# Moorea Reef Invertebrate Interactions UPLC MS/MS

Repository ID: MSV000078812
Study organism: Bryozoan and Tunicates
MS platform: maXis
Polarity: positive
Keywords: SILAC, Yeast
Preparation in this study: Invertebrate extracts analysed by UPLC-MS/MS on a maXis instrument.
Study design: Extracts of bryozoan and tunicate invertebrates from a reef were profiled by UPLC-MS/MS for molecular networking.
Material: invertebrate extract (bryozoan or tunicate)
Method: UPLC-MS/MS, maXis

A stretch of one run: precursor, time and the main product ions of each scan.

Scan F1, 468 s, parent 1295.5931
659.2831 999
660.2867 476
923.5118 249
512.3729 240
766.5707 236
662.4655 232
778.4738 232
1122.8015 232
692.3161 223
661.3101 210
226.9530 206
767.4145 197
545.3708 193
693.4344 193
800.5619 193
660.5593 189
1178.3694 189
637.4222 184
662.3088 184
679.4208 180
660.5031 176
742.3488 176
593.3218 171
637.3793 171
184.0682 167
660.3514 167
788.5392 167
1057.1375 167
675.2724 159
678.4999 159
560.4062 154
591.2453 154
659.6190 154
739.5281 154
801.6349 154
545.3087 150

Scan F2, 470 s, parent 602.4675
602.4608 999
300.2880 335
301.2895 214
213.1237 178
256.2616 171
133.0647 161
267.1242 153
281.1866 153
323.1872 153
325.1996 136
215.1436 123
258.1968 118
109.1001 114
545.2117 114
494.3773 109
237.1512 103
283.2069 103
168.9233 102
119.0854 100
307.2031 100
165.0961 98
325.1641 96
173.0926 95
199.1530 95
267.1710 95
334.1523 95
120.0869 91
124.8444 91
163.1443 91
196.1264 91
207.1175 91
237.1818 89
425.1907 89
136.1197 87
172.9147 87
181.1004 87

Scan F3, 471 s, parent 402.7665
342.1804 999
341.1822 877
104.1066 476
343.1903 396
337.2034 372
359.1930 353
333.8976 297
108.1077 292
97.0603 269
319.0918 264
401.2439 264
349.2028 259
264.2723 245
348.1908 245
240.0316 240
141.0222 236
228.1323 236
261.1485 236
343.1597 236
373.2147 236
270.1603 226
355.2087 226
367.1378 226
189.1600 221
325.3074 221
341.1399 221
371.2673 221
261.0746 217
332.0431 217
400.4132 217
319.1924 212
354.8564 212
381.2419 212
162.9461 207
341.0481 207
346.1708 207

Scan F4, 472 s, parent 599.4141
323.1834 999
300.2873 976
145.1020 684
173.1316 669
527.2891 653
267.1759 607
256.2571 599
289.1565 584
109.1014 577
267.1217 553
187.1547 476
298.3020 476
190.0885 461
119.1049 430
471.2322 423
133.0990 415
245.1192 415
320.2012 407
210.1405 400
224.1513 400
238.0002 400
403.2879 400
415.1718 400
135.1190 392
174.1355 392
437.3295 392
249.1684 384
338.1964 384
446.3431 384
495.3504 384
95.0880 377
143.0831 377
154.0749 377
157.1036 377
312.3066 377
581.2243 377

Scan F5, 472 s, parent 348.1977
219.1735 999
335.1548 396
317.1415 180
159.1172 94
142.9774 88
220.1735 88
321.2054 88
318.1512 86
175.0321 85
292.8886 85
348.1930 80
127.0097 76
203.1436 76
243.0806 76
293.2121 73
322.9223 72
51.9974 67
209.1036 67
259.1688 67
143.0035 66
279.0856 66
345.1593 64
214.8021 63
179.1410 61
334.8903 61
87.9441 60
180.1469 60
221.1724 60
289.2442 60
169.0342 59
289.0684 59

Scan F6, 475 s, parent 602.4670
602.4626 999
300.2913 558
256.2616 240
301.2933 134
150.0428 110
239.1767 110
126.0606 108
412.7571 108
437.8160 108
279.0890 106
135.0796 104
354.8862 104
378.2689 104
491.2638 104
108.9593 102
149.1354 100
267.1209 100
272.1646 100
146.1065 98
205.0908 97
562.3574 95
284.2093 93
437.3209 93
257.2676 89
261.1612 89
391.2051 89
109.0984 85
331.3293 85
434.8579 85
159.1147 83
213.1554 83
223.1518 83
259.1657 83
340.3430 83
119.0831 81
540.4347 81

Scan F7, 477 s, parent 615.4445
195.1036 999
223.1473 903
613.3665 893
105.0727 850
335.2307 839
145.0987 819
121.0985 776
223.1131 638
189.1325 606
186.2170 595
592.3630 595
125.0954 584
165.0947 584
487.2777 574
111.0809 563
259.1529 563
363.1847 563
148.0831 553
408.7863 553
147.1165 531
154.0500 531
232.1239 531
584.8886 531
159.1172 510
220.0960 489
256.2632 489
276.1857 489
612.2875 489
236.1289 478
289.1495 478
311.1931 478
387.1635 478
164.9655 468
203.1442 468
306.1890 468
462.3250 468

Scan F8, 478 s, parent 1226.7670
558.4385 999
559.4390 399
561.4359 225
560.4433 208
479.2194 111
589.2449 110
541.5313 98
376.8194 91
330.0522 85
591.2933 85
104.1065 84
544.7437 84
1130.4584 84
557.6408 82
782.3462 82
589.4232 76
426.3020 74
559.6246 71
591.0951 71
762.9521 71
780.5336 71
500.1332 69
500.4536 69
589.3777 69
590.2369 69
105.8570 67
821.5708 67
950.5554 67
1005.6378 67
350.1471 65
559.1072 65
563.3951 65
790.5902 63
817.6164 63
1183.4950 63
588.3608 61

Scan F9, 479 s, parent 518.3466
516.3259 999
274.1696 259
137.1423 254
313.2117 250
451.2977 250
483.7232 245
497.3512 240
516.7896 240
430.8353 235
158.0726 231
327.1821 231
447.2126 231
451.2428 231
291.2093 221
394.0818 221
496.2929 221
119.0830 216
345.1738 216
144.0733 211
359.2229 211
401.8626 211
340.1776 206
415.2536 206
471.2951 206
440.8380 202
136.9281 192
439.3109 192
232.1207 187
508.7278 187
213.2336 182
289.1121 182
403.7628 182
456.3058 182
508.0192 182
177.1110 178
213.0710 173

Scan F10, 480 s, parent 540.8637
540.8585 999
538.4164 620
539.3626 539
404.2865 452
111.0724 445
401.2568 416
248.1237 408
268.2671 394
409.7879 394
177.1190 379
405.7835 379
430.2987 372
163.1134 357
240.2512 357
406.7377 357
507.4867 357
538.2038 357
403.1635 350
184.0706 343
538.3469 343
367.6824 335
437.8156 335
413.2781 328
528.2695 328
333.2069 321
204.1346 314
235.1456 314
263.1027 314
240.2265 299
501.5976 299
410.7629 292
538.4576 292
220.9287 277
498.4842 277
503.3274 277
342.1908 270

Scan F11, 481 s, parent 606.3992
606.3902 999
603.4631 950
604.5147 688
604.4586 516
387.7387 475
581.3816 450
348.1512 434
117.0945 410
581.2617 401
603.3837 401
189.1214 393
525.1107 393
195.1173 385
265.1456 385
305.2081 369
522.1887 369
301.8745 360
603.8713 360
358.0891 352
314.2917 344
424.3412 344
553.7866 344
133.0873 336
318.2675 336
176.0987 328
365.0327 319
504.3409 319
232.1389 311
424.7756 311
163.0296 303
173.0267 303
205.1476 295
338.3531 295
445.1288 295
477.3575 295
572.0912 295

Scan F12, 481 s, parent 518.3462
518.3414 999
516.3273 814
404.2105 404
495.2256 384
223.0654 364
357.2254 364
393.2333 364
277.1780 357
283.2040 344
472.5072 344
303.1995 337
507.4888 337
275.2047 318
478.1662 311
119.0808 304
147.1140 298
439.8238 298
370.2498 278
486.3997 278
184.0762 265
191.1812 258
275.1156 258
344.1768 258
372.1543 258
441.2766 258
373.2947 251
122.1080 245
416.2919 245
115.0375 238
137.1004 238
152.1182 238
382.8897 238
403.1595 238
437.1998 238
462.1237 238
464.3421 238

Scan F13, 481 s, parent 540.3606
540.3542 999
464.3540 486
409.7799 409
395.4847 402
402.7780 395
147.0754 375
430.3111 375
521.7752 368
261.1320 354
386.1659 347
415.7645 347
498.4926 347
202.1078 340
309.1822 340
394.7968 340
496.2973 333
285.2192 319
184.0789 312
330.3449 312
406.2003 312
409.2969 312
445.2841 312
496.7671 312
281.1392 298
408.3116 298
203.0845 291
334.1916 284
250.1800 278
479.3194 278
391.3149 270
403.7428 270
402.2814 264
191.1647 250
396.9099 250
482.7962 250
414.3012 243

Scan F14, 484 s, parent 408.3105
173.0970 999
266.1736 873
164.1039 853
191.1104 718
250.1779 689
126.9756 611
341.1772 611
184.0767 543
126.0561 534
161.9675 534
221.1389 524
177.1165 514
123.0766 504
213.1439 504
209.1238 495
331.2135 495
175.1116 485
293.2803 475
136.9283 465
243.9217 465
124.1208 446
150.0867 446
339.2119 446
80.9115 436
149.1306 436
178.1220 436
186.0217 436
211.1132 427
279.2222 427
337.1692 427
104.1054 417
121.1036 417
242.0831 417
206.0604 407
145.0636 398
208.1184 398

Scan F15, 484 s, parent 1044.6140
221.1713 999
250.1743 704
408.3058 633
659.2836 500
410.2937 433
406.2976 357
266.1698 347
223.1875 328
222.1811 319
660.2856 314
165.1419 266
714.6389 266
407.3642 262
409.2994 262
277.2049 257
660.3325 252
637.4141 247
250.1048 243
251.1874 243
264.1720 238
692.4922 233
740.4373 233
587.3973 228
405.2976 224
579.3651 224
301.2152 209
341.2867 209
270.9749 205
252.1820 200
380.4306 200
405.3262 200
656.5172 200
789.5679 200
208.1557 195
438.1824 195
621.1099 195

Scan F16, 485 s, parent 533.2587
515.2392 999
533.2554 675
516.2434 255
464.3506 250
342.1838 191
465.3580 174
531.3903 172
524.2486 155
313.2049 146
377.2213 131
505.2506 127
380.2055 125
499.2088 123
287.1816 115
441.1852 115
496.3311 115
278.9095 110
395.2399 108
281.1562 106
375.3578 106
421.2253 106
193.0843 104
314.2171 104
500.2582 104
530.5093 104
105.8735 102
517.2499 102
253.1462 100
301.1047 100
130.9963 98
159.0771 95
423.1969 95
206.1718 93
474.3816 93
137.0028 91
144.0783 91

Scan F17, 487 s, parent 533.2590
515.2394 999
533.2526 806
516.2441 446
464.3509 299
184.0949 173
341.1754 165
465.3506 154
403.2510 145
402.2806 132
412.7725 128
292.6772 126
402.7639 126
506.2557 124
402.7926 121
345.6800 119
393.2804 119
122.1013 117
496.3236 115
396.2838 113
515.3041 113
295.1971 111
144.0756 106
342.1917 106
366.2571 106
184.0709 104
329.2306 104
351.1560 104
531.2378 104
288.1590 100
475.1999 100
513.2684 100
151.0797 97
261.1527 97
488.6830 97
531.3730 97
440.3075 95

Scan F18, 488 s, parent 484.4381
484.4333 999
228.2295 709
283.2646 457
255.2247 440
228.1948 424
284.2658 365
301.2146 328
407.3352 317
136.9443 306
203.1496 306
378.4160 306
468.3352 301
133.0826 295
141.0549 295
144.0947 295
102.0628 290
322.2109 290
399.3264 290
466.4306 290
482.2884 279
229.2356 274
256.2632 274
111.1122 269
258.2599 263
398.3254 263
400.7824 263
426.3672 258
367.1940 252
437.3076 252
123.1232 247
352.7866 247
377.2061 247
197.0871 242
265.9848 242
370.2609 242
377.2476 242

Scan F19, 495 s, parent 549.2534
549.2469 999
521.2530 264
503.2433 244
476.2196 206
504.2376 130
522.2576 113
477.2161 112
244.2256 93
272.2622 72
349.3326 64
480.4656 61
185.1275 60
246.2257 60
249.1054 58
402.3015 58
365.1926 57
268.2673 56
497.0556 56
508.3513 56
162.0636 54
522.4800 51
304.1737 50
328.3202 50
478.2534 50
381.3192 49
490.2194 49
541.8185 49
125.0020 48
278.2886 48
534.2302 48
163.0221 47
182.0526 47
397.2589 47
399.2953 47
476.3979 47
144.0997 46

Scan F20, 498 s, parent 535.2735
535.2681 999
533.2478 185
507.2736 70
506.2406 47
339.2209 44
533.4366 42
464.2772 39
444.3531 36
380.3993 35
419.2883 35
150.1231 33
476.2807 33
360.2115 33
419.7731 33
508.2881 33
323.2225 32
256.2632 31
298.1403 31
109.0651 31
445.2634 30
489.3302 30
198.8749 29
259.9892 29
436.6554 29
153.1281 29
180.9593 29
341.2297 29
427.5226 29
443.2972 29
451.2092 29
461.2257 29
462.3250 29
463.2321 29
182.9958 28
434.2451 28
462.2266 28

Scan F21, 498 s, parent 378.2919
376.3270 999
341.3012 802
112.0260 719
323.2297 719
341.2278 675
363.3040 668
177.1667 636
183.1195 585
358.2488 585
111.1179 566
223.0470 554
131.0023 528
149.0105 503
359.2438 503
378.2927 490
208.1482 452
251.1768 445
307.2339 433
205.0850 420
239.1797 407
247.1254 407
351.7941 388
121.0324 382
197.1309 369
267.2650 369
184.0682 356
103.0196 337
211.1564 337
254.1946 331
123.1179 325
245.1537 318
283.2443 318
326.9665 318
205.0480 312
313.2032 312
321.6761 312

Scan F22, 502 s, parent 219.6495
131.0012 999
149.0149 506
108.0807 464
94.0198 366
112.9967 359
136.0081 352
123.1190 302
75.0326 289
119.0006 267
156.0487 218
98.9722 190
99.0652 169

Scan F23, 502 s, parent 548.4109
376.3907 999
377.3948 370
394.3997 235
123.1168 225
474.3637 185
546.3993 177
531.3831 174
395.4065 172
481.3075 172
195.0953 166
173.0127 145
179.0673 145
244.2247 145
277.1408 143
494.2262 140
97.0681 137
165.0907 137
368.7437 135
184.0736 132
187.0772 130
294.2296 130
264.2688 127
346.7871 127
124.9976 124
194.0881 124
391.3978 124
51.9874 122
237.1631 122
276.1592 122
335.2361 122
451.2346 119
489.3215 119
192.0678 114
207.0694 114
369.2709 114
419.3047 114

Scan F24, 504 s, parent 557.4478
378.2882 999
378.7904 525
379.2901 213
379.7773 56
288.9181 52
245.1561 47
387.2883 47
380.1304 45
305.1593 44
133.0896 43
161.1329 43
554.3059 42
541.2208 41
531.7584 39
380.3058 38
409.7676 38
133.9491 37
134.9985 37
378.8662 36
511.4812 36
398.2621 35
136.8629 34
290.9309 33
341.3008 33
256.2611 32
337.2892 32
382.1310 32
402.2852 32
523.4482 32
300.2868 31
555.3857 31
301.1422 31
332.2599 31
462.2218 31
480.3125 31
174.1482 30

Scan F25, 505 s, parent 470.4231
438.3921 999
406.3669 209
439.3908 200
256.2566 115
384.2335 115
381.3500 106
421.3105 104
142.1152 100
322.2896 98
392.3861 94
437.2621 94
270.2677 89
378.3651 89
121.0991 87
136.9281 83
229.2026 83
261.1544 83
407.3711 83
114.0519 81
250.2491 79
363.3663 79
379.3755 79
393.3825 77
97.0640 75
163.0194 75
205.2102 75
335.7568 75
322.9005 74
329.1674 74
360.3443 74
438.3358 74
440.4006 74
467.3546 74
385.3064 72
445.3260 72
140.0622 70

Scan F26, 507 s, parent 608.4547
608.4485 999
423.3813 151
424.3819 129
590.5549 126
338.3384 124
570.5460 124
145.0945 117
256.2581 115
308.8989 115
384.2608 115
430.8062 109
606.3615 106
106.0515 102
226.9468 102
324.1240 100
363.3549 97
606.4007 97
179.1790 95
317.2321 95
402.2852 95
225.1466 93
439.3358 93
139.0800 86
285.1788 86
354.0282 86
355.2905 86
605.5879 86
341.2017 84
567.3437 84
116.0659 82
340.1628 82
443.2968 82
515.3255 80
564.3299 80
245.2652 77
333.2504 77

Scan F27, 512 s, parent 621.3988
619.3702 999
528.3152 438
605.2691 378
93.8827 373
618.5356 361
220.1870 331
295.1217 314
529.3292 307
425.2957 284
237.0706 278
619.4411 278
220.9343 272
498.4435 272
274.1527 266
436.3905 266
257.7102 260
159.1168 254
189.1703 254
301.2075 254
238.2542 248
530.3186 248
227.1053 242
283.1600 242
311.3011 242
448.3947 242
535.1572 242
215.0320 237
321.1548 237
426.4408 237
619.4571 237
175.9533 231
391.2631 231
439.2685 231
476.3404 231
527.3090 231
104.1408 225

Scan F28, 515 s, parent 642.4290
640.5237 999
639.5145 943
642.4242 887
226.9458 440
308.2979 440
232.1297 433
285.2964 426
353.2241 426
337.3448 391
357.2652 391
550.3748 391
211.1157 384
329.0555 384
436.7756 370
603.3846 356
638.4240 356
585.3302 349
334.2097 342
640.4151 335
380.2399 328
590.2922 328
310.2286 321
339.3416 321
356.2847 321
457.2621 307
482.8573 307
559.2714 307
614.4401 307
159.1170 300
336.2526 300
189.1569 293
552.7711 293
56.9009 286
187.1625 286
101.0706 279
183.2136 279

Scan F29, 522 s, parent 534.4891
256.2614 999
534.4843 337
257.2638 218
228.2362 74
532.3469 70
184.0679 48
532.5123 46
342.2090 45
459.3910 42
343.1839 41
479.2059 40
53.9311 39
102.0668 39
229.2294 38
532.8544 38
100.9786 37
147.0367 37
246.1131 37
155.0116 36
191.8967 36
121.0903 35
258.2696 35
247.0031 34
263.1929 34
95.8665 33
259.2678 33
278.2816 33
325.2421 33
447.3680 32
532.2537 32
272.0231 31
341.1795 30
416.8071 30
446.2539 30
516.4095 30
459.3314 30

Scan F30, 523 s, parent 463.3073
463.3017 999
351.1769 464
267.2902 216
337.8917 202
157.0512 181
291.1613 174
319.2293 170
256.2594 156
353.1812 156
116.0593 149
322.1249 149
140.0408 145
339.1982 145
402.2248 145
184.9431 142
179.1414 135
366.7175 128
412.3560 128
279.1048 124
295.1080 124
121.0639 120
124.9995 120
150.8718 120
241.0685 120
352.1776 117
444.1131 117
423.2431 110
447.7167 110
293.1330 106
389.3141 106
427.2749 92
354.1961 85
461.4903 85
343.2028 67
192.8206 60
200.0739 39

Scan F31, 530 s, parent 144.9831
121.9668 999
133.9630 790
123.9582 490
103.9604 445
123.8969 400
105.9491 354
131.9608 281
124.1096 91

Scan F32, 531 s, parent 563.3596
563.3529 999
197.0796 541
560.3890 403
503.3315 385
179.0688 322
236.1269 321
561.3922 301
451.2294 280
239.0938 189
388.2388 164
226.9521 143
391.2067 143
282.2809 140
198.0812 135
256.2610 126
257.0996 122
336.1450 122
279.0825 119
501.3707 119
390.4104 116
500.3647 114
254.1324 113
449.2685 113
448.2644 105
197.1043 95
87.9422 92
151.0994 92
221.0795 90
391.4080 90
165.1033 89
133.0646 87
347.2166 87
105.0747 85
561.3463 85
251.1971 82
330.1894 82

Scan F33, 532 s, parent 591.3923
591.3857 999
479.2587 241
312.2495 178
588.5273 157
480.2690 142
589.2582 142
552.5323 123
589.4786 121
162.9254 116
104.1080 114
496.1197 114
397.2663 112
209.0748 108
357.3477 108
436.1936 108
470.8221 108
175.0812 104
391.3918 104
330.2434 102
367.1376 102
155.0116 99
508.3819 99
98.9978 97
359.1811 95
421.3265 95
224.0049 93
492.5289 93
507.3716 93
568.1822 93
589.4267 93
589.5545 93
307.2648 91
507.4316 91
530.3373 91
243.0770 89
396.2481 89

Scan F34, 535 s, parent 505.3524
249.1106 999
505.3499 465
250.1146 374
376.8926 195
406.2605 160
465.3224 155
144.1354 147
166.0572 144
87.0418 136
503.2516 131
326.8764 123
373.1952 123
375.3265 120
499.7151 118
207.1351 110
316.7931 110
185.1084 107
345.1997 107
359.2192 102
302.1027 99
470.3350 99
189.1652 96
503.3387 96
204.0750 93
216.9118 93
235.2432 91
437.3288 91
80.9580 85
228.1319 85
217.0846 83
362.2791 83
378.3188 83
503.3711 83
460.2742 80
489.3431 80
195.1007 77

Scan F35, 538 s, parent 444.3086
444.3075 999
442.2175 211
263.0481 207
149.0941 199
341.1801 191
137.0936 187
265.0648 187
428.2734 187
408.7823 183
427.2529 183
255.1692 175
263.1771 175
315.9266 175
158.9692 171
145.1186 167
291.2604 167
190.1679 163
228.1501 163
403.1957 163
225.1588 159
201.1647 155
359.2647 151
366.8822 147
424.4439 147
190.1240 143
297.2447 143
347.1502 143
387.3123 143
226.0819 139
258.1868 139
325.0811 135
341.2866 135
213.1554 131
426.3438 131
437.2376 131
379.1668 127

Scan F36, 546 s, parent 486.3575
486.3552 999
374.2283 707
375.2314 183
262.1015 145
287.3092 128
200.1985 100
483.3536 97
223.1517 79
361.3108 79
484.3773 79
264.8997 78
111.0830 75
335.7607 73
263.1100 72
268.8344 72
381.3270 70
169.1376 67
374.1524 65
199.1022 64
219.0585 64
222.1545 61
149.0722 59
245.1003 59
355.4296 58
221.1063 56
302.7600 56
365.7592 55
376.2521 55
262.8448 52
315.7251 50
218.1998 49
476.9929 49
112.9079 46
283.2477 43
284.8668 43
226.0460 41

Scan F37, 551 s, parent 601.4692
601.4670 999
599.4495 226
343.3147 197
146.1101 187
229.1550 180
233.1739 164
109.1027 157
231.2130 154
292.2597 151
430.3245 151
522.7764 151
598.5192 151
381.2112 147
210.8389 144
559.3011 144
513.3286 138
599.6864 134
168.1074 131
189.1574 131
261.2805 128
433.3541 128
599.4954 128
559.4705 124
592.9110 124
171.8310 121
175.1396 118
582.9378 118
263.1194 115
331.2102 115
599.3650 115
171.1147 111
158.9669 108
316.2277 105
514.3385 105
483.4575 98
546.3289 98

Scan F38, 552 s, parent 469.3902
149.0551 999
147.1116 962
132.9818 851
184.0627 832
286.0697 795
299.1920 795
116.0488 777
153.0838 777
199.2228 759
462.2007 759
425.2354 740
172.1149 721
348.0956 703
407.2754 703
334.8719 684
403.3113 666
467.4796 666
321.9257 629
197.2010 610
209.0747 610
220.9347 610
392.8075 592
467.3720 481
458.3518 444
252.2702 425
362.6768 388
462.1195 333
467.2345 315
437.4370 222
227.0937 185

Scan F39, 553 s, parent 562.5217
256.2615 999
562.5153 914
284.2947 680
560.5367 384
226.9508 284
257.2671 245
285.2970 238
220.9317 168
135.1183 143
201.1590 134
158.9591 131
252.1912 131
559.8599 126
425.9078 124
527.4379 117
245.1501 114
257.2990 109
559.5468 109
161.1280 107
249.9568 107
289.2035 107
59.0681 105
263.2028 105
178.9715 102
308.2492 100
512.4762 100
545.4402 100
555.7590 100
108.0786 97
547.3370 97
503.4347 95
541.2213 95
560.3945 95
177.0872 92
276.2600 92
277.1053 90

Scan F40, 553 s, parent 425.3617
425.3600 999
288.9194 274
291.1653 250
99.9839 208
375.2496 186
184.0816 176
362.0634 165
252.1467 162
123.0395 155
136.9561 155
189.0175 151
222.9068 148
228.1771 144
342.1725 141
349.2693 141
376.3330 130
423.1335 127
237.1078 123
324.3749 123
298.3360 120
399.8398 120
407.8939 116
423.4199 109
345.2035 102
268.8767 91
387.1790 91
190.2089 81
420.2621 81
422.4382 81
420.9638 63
371.1728 46
